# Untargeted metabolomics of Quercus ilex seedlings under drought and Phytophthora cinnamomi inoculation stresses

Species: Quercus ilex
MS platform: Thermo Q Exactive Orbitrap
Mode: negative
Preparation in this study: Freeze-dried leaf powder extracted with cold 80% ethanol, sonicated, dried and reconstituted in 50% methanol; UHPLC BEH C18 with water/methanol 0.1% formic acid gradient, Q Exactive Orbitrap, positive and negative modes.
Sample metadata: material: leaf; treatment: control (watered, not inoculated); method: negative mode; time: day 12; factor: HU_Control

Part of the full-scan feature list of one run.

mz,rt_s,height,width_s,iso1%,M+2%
461.167,309,5.0e7,3,22,4
112.985,309,2.9e8,2,-,-
619.047,309,1.9e7,3,64,-
435.129,310,1.5e7,3,22,4
96.969,310,2.7e7,4,-,-
385.114,310,1.3e7,3,18,3
112.985,312,3.1e8,5,-,-
199.097,312,1.4e7,3,12,-
441.082,312,9.5e6,3,25,6
553.213,312,1.2e7,3,26,5
96.970,313,3.1e7,5,-,-
303.051,313,1.0e7,3,15,2
203.129,316,3.5e7,3,11,1
112.985,317,3.3e8,2,2,-
96.969,317,3.2e7,5,-,-
201.113,317,1.0e7,3,10,-
175.025,317,1.5e7,5,7,2
387.091,317,1.4e7,4,15,2
431.192,318,2.0e7,3,22,-
537.197,318,9.3e6,3,29,-
479.083,319,2.4e7,3,22,5
477.140,319,3.6e7,3,25,5
591.133,319,1.8e7,3,27,6
433.208,319,1.1e7,3,21,3
112.985,321,3.7e8,6,2,-
377.181,322,1.6e7,3,18,3
337.127,322,1.0e7,3,16,-
269.139,322,2.1e8,3,15,1
96.969,322,3.4e7,6,-,-
116.928,322,1.5e7,9,-,-
485.188,322,9.4e6,3,20,5
167.035,323,3.3e7,3,8,1
359.135,324,1.1e7,3,18,7
507.150,324,2.1e7,3,26,6
375.166,324,1.6e7,3,18,2
189.077,324,1.4e7,3,9,-
385.114,325,2.3e7,3,18,3
597.219,326,1.7e7,3,33,7
203.129,327,9.3e6,3,10,-
433.208,327,9.3e6,3,23,3
615.100,328,1.0e8,3,31,7
565.229,328,3.0e7,3,29,7
611.234,328,1.0e7,3,33,8
729.092,328,9.4e6,3,35,9
112.985,330,3.1e8,3,-,-
96.969,330,2.8e7,5,-,-
248.960,331,1.9e7,4,4,1
96.969,333,2.9e7,1,-,-
96.969,334,3.0e7,4,-,-
867.089,334,9.6e6,3,43,14
433.041,334,1.0e8,4,21,4
537.218,334,1.1e7,3,27,2
116.928,335,1.2e7,7,-,-
391.161,335,2.3e8,3,19,3
503.140,335,1.7e7,3,24,5
497.334,335,1.0e7,3,26,5
443.132,335,1.4e7,3,19,4
112.985,336,3.4e8,5,2,-
459.148,336,4.3e7,3,20,4
96.969,336,2.6e7,2,-,-
525.218,336,2.2e7,3,26,6
359.135,337,9.3e6,3,18,-
96.969,338,3.0e7,7,-,-
112.985,339,3.4e8,6,2,-
269.139,340,2.7e7,3,16,1
447.057,342,4.5e7,3,22,4
441.176,344,2.0e7,3,24,4
551.213,344,9.4e6,3,31,9
96.969,344,2.7e7,2,-,-
248.960,345,2.2e7,12,-,-
287.056,347,1.1e7,3,16,2
583.260,348,1.1e7,3,27,7
463.088,348,4.4e7,3,22,5
298.983,349,1.3e7,3,10,5
300.999,349,9.8e7,3,16,2
435.108,351,1.5e7,3,27,4
112.985,351,3.4e8,9,2,-
96.969,351,2.9e7,5,-,-
361.150,352,9.3e6,3,18,3
493.099,352,2.0e7,3,24,5
553.250,352,1.8e7,3,27,7
579.208,353,1.3e7,3,32,8
459.148,354,1.1e7,4,20,2
413.143,355,9.5e6,3,19,4
345.155,355,1.1e8,3,18,3
405.176,355,1.1e7,3,19,4
509.223,356,1.9e7,3,24,4
571.218,356,1.4e7,4,35,8
112.985,357,3.4e8,6,2,-
96.969,357,2.7e7,5,-,-
393.177,357,1.6e7,3,18,4
377.182,357,2.2e7,8,18,3
599.104,358,5.1e7,3,31,8
433.077,358,1.2e7,3,22,4
112.985,359,3.1e8,2,-,-
449.203,359,5.3e7,3,21,4
453.198,361,2.4e7,3,21,4
112.985,361,3.4e8,3,2,-
405.176,362,1.1e7,3,19,3
112.985,363,3.2e8,1,-,-
435.108,363,1.3e7,3,28,5
449.203,364,5.2e7,3,21,4
112.985,364,3.5e8,2,2,-
96.969,364,2.7e7,4,-,-
433.208,365,2.6e7,4,23,4
112.985,366,3.4e8,1,-,-
610.418,366,4.5e7,3,36,7
567.265,366,2.3e7,3,28,7
629.115,366,4.9e7,3,31,8
743.107,366,1.0e7,3,37,10
96.969,369,2.5e7,2,-,-
549.122,369,1.2e7,3,26,6
435.129,370,1.6e7,3,23,5
481.135,370,1.1e7,3,25,5
503.117,370,9.9e6,2,25,4
377.182,370,5.4e7,3,18,3
389.124,370,1.9e7,3,23,4
571.218,370,1.1e7,3,32,8
112.985,371,3.5e8,2,2,-
116.928,371,1.7e7,34,-,-
415.197,372,3.2e8,3,22,4
483.185,372,8.5e7,3,22,4
467.168,372,1.3e7,3,23,4
405.167,372,1.1e7,3,21,29
112.985,372,3.5e8,1,-,-
551.213,372,4.9e7,3,30,6
507.207,373,1.0e7,3,23,-
447.093,374,1.8e7,3,25,4
533.187,374,1.1e7,3,25,5
112.985,375,3.6e8,5,-,-
96.969,375,2.8e7,4,-,-
537.255,376,1.6e7,3,28,7
497.166,376,1.0e7,6,27,4
477.104,378,4.2e7,3,24,5
507.114,378,2.8e7,3,26,6
112.985,380,3.4e8,2,-,-
96.969,380,2.6e7,3,-,-
415.197,381,3.3e7,3,22,2
483.185,381,1.4e7,3,25,-
112.985,384,3.7e8,6,2,-
96.969,384,2.8e7,4,-,-
100.933,384,1.2e7,21,-,-
183.102,384,9.7e7,3,11,-
587.234,385,1.4e7,3,30,7
315.145,385,9.3e6,3,19,-
197.082,386,7.9e7,3,11,1
153.092,386,1.8e7,3,11,-
219.064,386,1.2e7,3,11,-
187.097,388,9.3e6,3,10,-
431.192,389,1.1e7,3,24,3
377.182,389,3.6e7,5,18,3
445.169,390,1.5e7,5,22,3
723.504,390,2.9e8,3,42,10
791.490,390,3.3e7,3,43,12
775.474,390,1.2e7,3,41,9
80.392,390,9.9e6,3,-,-
713.473,391,1.6e7,4,42,35
183.102,392,4.0e7,3,10,-
287.150,393,5.2e7,3,15,2
112.985,393,3.6e8,5,-,-
112.985,394,3.4e8,8,-,-
487.146,397,9.9e6,3,24,5
507.244,398,1.5e7,3,27,6
609.125,399,2.1e7,3,33,8
585.234,400,9.3e6,3,37,-
155.108,402,1.5e7,3,9,-
112.985,403,3.5e8,2,2,-
199.097,403,4.1e7,3,11,1
96.969,403,2.5e7,2,-,-
393.176,403,1.5e7,3,17,3
497.166,403,1.3e7,3,25,5
461.164,403,1.1e7,3,20,4
243.124,403,1.3e7,3,12,-
96.969,404,2.5e7,8,-,-
347.171,404,1.8e7,6,18,3
112.985,405,3.5e8,5,-,-
511.239,406,1.3e7,3,23,5
836.589,408,1.9e8,3,48,14
904.574,408,1.6e7,3,50,14
377.181,408,1.4e7,7,22,3
445.169,408,1.2e7,3,19,3
499.182,413,9.5e6,4,26,5
96.970,413,2.7e7,6,-,-
505.193,415,2.4e7,3,24,5
443.228,415,1.1e7,3,26,-
112.985,417,3.8e8,23,2,-
96.969,418,2.5e7,14,-,-
949.671,421,3.5e7,3,56,18
593.130,422,1.0e7,3,33,10
653.151,424,2.5e7,3,38,9
569.260,425,1.1e7,3,32,8
481.171,426,1.6e7,3,24,4
267.124,426,1.3e7,3,14,2
519.208,426,2.2e7,4,25,4
623.140,427,2.2e7,3,37,8
477.198,428,1.3e7,3,24,4
491.213,432,1.2e7,5,26,3
112.985,434,3.7e8,3,2,-
96.969,434,2.4e7,9,-,-
373.150,434,1.9e7,3,18,3
493.229,437,3.7e7,4,24,5
112.985,440,3.7e8,5,2,-
595.276,441,3.9e7,3,32,7
507.208,441,5.6e8,3,24,5
575.196,441,9.7e7,3,25,6
559.179,441,2.0e7,3,23,5
497.180,442,1.1e7,3,27,-
112.985,443,3.7e8,5,-,-
174.956,443,1.0e7,38,-,-
559.200,443,9.4e6,3,26,-
491.213,444,2.3e7,4,24,-
96.969,445,2.1e7,5,-,-
112.985,446,3.6e8,1,-,-
493.229,447,7.3e7,3,24,5
561.216,447,2.8e7,3,25,5
269.139,448,2.4e7,3,17,1
647.328,448,1.1e7,2,34,10
185.118,449,4.1e8,3,11,-
112.985,449,3.8e8,6,2,-
253.106,449,3.7e7,3,12,1
96.969,449,2.3e7,6,-,-
321.093,449,1.5e7,3,14,2
130.944,452,9.4e6,7,-,-
112.985,454,3.8e8,7,2,-
96.969,454,2.3e7,8,-,-
521.223,454,2.6e7,4,26,5
635.140,455,1.4e7,3,34,9
493.229,457,2.1e7,4,25,5
130.944,458,1.0e7,4,1,-
507.244,460,1.2e7,4,27,4
375.166,460,7.5e7,3,17,3
443.153,460,1.6e7,3,22,4
130.944,460,1.1e7,3,-,-
112.985,461,3.8e8,3,-,-
509.223,461,2.1e7,3,24,4
96.969,462,2.2e7,3,-,-
112.985,462,3.8e8,4,2,-
130.944,467,1.1e7,7,-,-
361.187,467,1.8e7,3,17,3
445.244,468,9.8e6,3,27,4
174.956,468,1.2e7,24,-,-
130.944,469,1.1e7,3,-,-
112.985,470,3.7e8,3,-,-
96.969,473,2.3e7,5,-,-
130.944,473,1.1e7,3,-,-
96.969,477,2.2e7,3,-,-
130.944,479,1.1e7,3,-,-
130.944,480,1.1e7,2,-,-
227.129,482,1.1e7,3,13,-
96.969,483,2.2e7,6,-,-
242.176,483,1.4e7,3,14,-
112.985,484,3.9e8,17,2,-
130.944,485,1.2e7,8,2,-
100.933,485,2.0e7,64,-,-
100.933,490,2.2e7,9,-,-
130.944,490,1.2e7,2,-,-
112.985,491,3.9e8,2,2,-
96.970,491,2.3e7,11,-,-
781.177,493,1.9e7,5,46,13
112.985,495,3.9e8,6,2,-
130.944,495,1.1e7,2,-,-
130.944,498,1.2e7,4,-,-
112.985,499,4.0e8,7,-,-
96.970,499,2.2e7,4,-,-
331.249,499,2.7e7,3,19,2
695.401,502,1.4e7,3,39,11
96.970,505,2.2e7,4,-,-
100.934,505,2.1e7,9,-,-
553.359,506,9.5e6,3,31,7
96.970,507,2.2e7,4,-,-
112.985,507,4.1e8,3,2,-
100.933,507,2.3e7,3,-,-
130.944,507,1.3e7,4,-,-
100.934,510,2.2e7,2,-,-
100.933,512,2.5e7,6,-,-
130.944,512,1.4e7,9,-,-
112.985,512,4.1e8,7,-,-
116.928,512,2.4e7,95,-,-
96.969,513,2.2e7,5,-,-
823.188,516,3.1e7,3,44,14
96.969,518,2.2e7,5,-,-
112.985,518,4.1e8,3,-,-
174.956,518,1.5e7,46,-,-
130.944,519,1.3e7,3,-,-
130.944,522,1.4e7,7,-,-
96.970,524,2.1e7,2,-,-
313.072,525,1.5e7,3,18,2
112.985,525,4.2e8,8,2,-
823.188,526,2.9e7,3,47,16
112.985,527,4.1e8,6,2,-
96.969,527,2.1e7,6,-,-
100.933,531,2.7e7,2,-,-
130.944,532,1.6e7,6,1,-
100.933,532,2.9e7,21,-,-
96.969,532,2.1e7,3,-,-
130.944,533,1.6e7,2,-,-
96.969,537,2.1e7,20,-,-
841.459,538,3.7e7,3,48,14
909.446,538,9.3e6,3,48,15
248.960,543,1.4e8,9,4,1
841.459,543,3.6e7,3,48,14
394.296,544,1.4e7,3,24,3
695.401,547,3.2e7,3,41,10
349.215,550,1.5e7,3,19,30
130.944,550,1.6e7,16,-,-
695.401,553,3.7e7,3,41,11
763.388,553,1.1e7,3,40,11
112.985,555,4.2e8,4,-,-
174.956,555,1.7e7,36,-,-
130.944,555,1.5e7,3,-,-
100.933,557,3.0e7,3,-,-
112.985,560,4.3e8,2,-,-
130.944,560,1.7e7,2,-,-
174.956,560,1.7e7,5,-,-
100.933,561,3.0e7,3,-,-
112.985,563,4.2e8,3,-,-
130.944,563,1.7e7,3,-,-
100.933,563,3.0e7,3,-,-
112.985,567,4.3e8,5,2,-
116.928,567,2.1e7,87,-,-
96.969,567,2.1e7,17,-,-
174.956,567,1.8e7,3,-,-
130.944,567,1.7e7,3,-,-
100.933,571,3.1e7,7,-,-
130.944,571,1.7e7,3,2,-
112.985,573,4.3e8,4,-,-
174.956,573,1.8e7,6,-,-
130.944,576,1.6e7,2,-,-
112.985,576,4.4e8,2,-,-
100.934,578,2.6e7,3,-,-
130.944,579,1.7e7,2,-,-
130.944,580,1.7e7,2,-,-
100.934,581,3.2e7,1,-,-
112.985,582,4.3e8,1,-,-
293.212,583,2.9e7,3,19,2
130.944,584,1.8e7,4,-,-
174.956,585,1.8e7,12,-,-
112.985,586,4.4e8,2,-,-
130.944,587,1.9e7,7,-,-
100.933,589,3.3e7,5,-,-
96.970,590,1.7e7,2,-,-
112.985,591,4.2e8,5,-,-
297.153,591,1.2e7,6,16,5
130.944,594,1.8e7,2,-,-
174.956,595,1.9e7,16,-,-
96.969,595,1.8e7,3,-,-
112.985,598,4.3e8,4,-,-
130.944,598,1.9e7,4,-,-
721.365,601,2.8e7,2,38,10
112.985,602,4.3e8,3,-,-
112.985,603,4.2e8,1,-,-
100.934,603,3.2e7,2,-,-
130.944,603,1.9e7,4,-,-
562.314,605,9.4e6,3,30,6
113.989,606,1.0e7,16,-,-
721.365,606,2.4e7,2,37,10
297.243,607,2.6e7,2,21,2
265.148,607,3.9e7,3,12,4
112.985,608,4.3e8,4,-,-
130.944,608,1.8e7,5,-,-
180.973,608,1.4e7,137,-,-
100.933,609,3.5e7,13,-,-
559.312,610,4.2e7,2,31,7
130.944,611,2.0e7,8,-,-
311.168,612,1.7e7,14,17,4
112.985,615,4.3e8,6,-,-
559.312,615,3.6e7,2,31,7
113.989,616,1.0e7,25,-,-
485.275,617,1.2e7,4,27,5
112.985,618,4.2e8,4,-,-
174.956,619,1.9e7,21,-,-
112.985,621,4.3e8,2,-,-
96.969,621,1.9e7,19,-,-
100.933,621,3.2e7,4,-,-
130.944,621,1.8e7,6,-,-
112.985,622,4.2e8,3,-,-
130.944,624,1.8e7,3,-,-
100.934,626,2.9e7,2,-,-
309.174,627,1.3e7,3,15,2
130.944,628,1.8e7,3,-,-
100.933,628,3.3e7,6,0,4
130.944,629,1.8e7,2,-,-
112.985,631,4.1e8,3,-,-
130.944,631,1.8e7,5,-,-
325.184,631,6.6e7,15,19,4
311.168,632,1.6e7,7,20,5
174.956,632,1.7e7,3,-,-
100.934,633,3.2e7,1,-,-
112.985,634,4.3e8,2,-,-
174.956,634,1.8e7,3,-,-
130.944,638,1.7e7,3,-,-
100.934,638,3.1e7,1,-,-
100.933,639,3.2e7,6,-,-
130.944,639,1.9e7,2,-,-
100.934,640,3.3e7,1,-,-
130.944,640,1.9e7,2,-,-
112.985,641,4.0e8,3,-,-
130.944,642,1.8e7,2,-,-
112.985,644,4.0e8,4,2,-
174.956,645,2.1e7,12,-,-
